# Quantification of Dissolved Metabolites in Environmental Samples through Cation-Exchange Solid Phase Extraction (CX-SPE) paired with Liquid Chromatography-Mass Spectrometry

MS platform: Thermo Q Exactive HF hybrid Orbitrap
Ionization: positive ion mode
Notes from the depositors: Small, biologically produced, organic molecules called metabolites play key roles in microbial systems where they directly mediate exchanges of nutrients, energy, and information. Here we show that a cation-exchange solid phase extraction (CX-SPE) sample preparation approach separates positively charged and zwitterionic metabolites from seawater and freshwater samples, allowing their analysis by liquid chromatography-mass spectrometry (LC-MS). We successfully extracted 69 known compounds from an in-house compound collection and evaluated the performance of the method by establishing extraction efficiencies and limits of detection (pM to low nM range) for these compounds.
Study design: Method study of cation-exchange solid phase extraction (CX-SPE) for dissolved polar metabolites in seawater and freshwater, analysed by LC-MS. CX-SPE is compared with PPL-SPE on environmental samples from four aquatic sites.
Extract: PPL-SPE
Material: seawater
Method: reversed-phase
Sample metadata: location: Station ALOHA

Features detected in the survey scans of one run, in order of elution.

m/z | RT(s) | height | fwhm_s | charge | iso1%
568.310 | 329 | 3.6e5 | 3 | 1 | 36
573.265 | 329 | 7.6e4 | 3 | - | -
248.222 | 330 | 9.3e4 | 3 | - | -
258.207 | 330 | 5.9e4 | 3 | - | -
195.138 | 330 | 9.8e4 | 4 | - | -
102.533 | 331 | 3.0e5 | 74 | - | -
183.989 | 331 | 8.6e4 | 54 | - | -
105.034 | 331 | 5.9e4 | 3 | - | -
188.563 | 332 | 4.2e5 | 3 | - | -
155.107 | 333 | 8.4e4 | 7 | - | -
209.077 | 334 | 1.1e5 | 49 | - | -
228.138 | 334 | 9.6e4 | 53 | - | -
188.563 | 335 | 4.5e5 | 7 | - | -
395.170 | 335 | 8.6e4 | 101 | - | -
209.107 | 335 | 1.3e5 | 58 | - | -
258.149 | 336 | 1.1e5 | 64 | - | -
296.141 | 337 | 7.4e4 | 3 | - | -
443.075 | 339 | 1.1e5 | 3 | - | -
293.196 | 339 | 3.6e5 | 6 | 1 | 14
310.223 | 339 | 2.3e5 | 5 | 1 | 19
338.254 | 339 | 1.2e5 | 6 | - | -
315.178 | 340 | 3.6e5 | 6 | - | -
158.190 | 340 | 1.8e5 | 6 | - | -
188.563 | 340 | 4.2e5 | 2 | - | -
177.091 | 341 | 8.1e4 | 3 | - | -
367.176 | 342 | 7.8e4 | 46 | - | -
264.988 | 342 | 6.8e4 | 3 | - | -
281.004 | 343 | 4.6e5 | 4 | 1 | 11
138.084 | 343 | 7.3e4 | 4 | - | -
453.344 | 343 | 3.3e5 | 3 | 1 | 27
205.144 | 343 | 1.1e5 | 3 | - | -
498.402 | 343 | 9.1e4 | 3 | 1 | 31
227.175 | 343 | 6.1e4 | 3 | - | -
475.326 | 344 | 6.0e4 | 3 | - | -
312.254 | 344 | 1.4e5 | 3 | - | -
377.160 | 344 | 6.9e4 | 86 | - | -
211.133 | 346 | 7.4e4 | 8 | - | -
245.139 | 346 | 6.9e4 | 3 | - | -
151.112 | 347 | 9.1e4 | 7 | - | -
109.065 | 347 | 1.3e5 | 5 | - | -
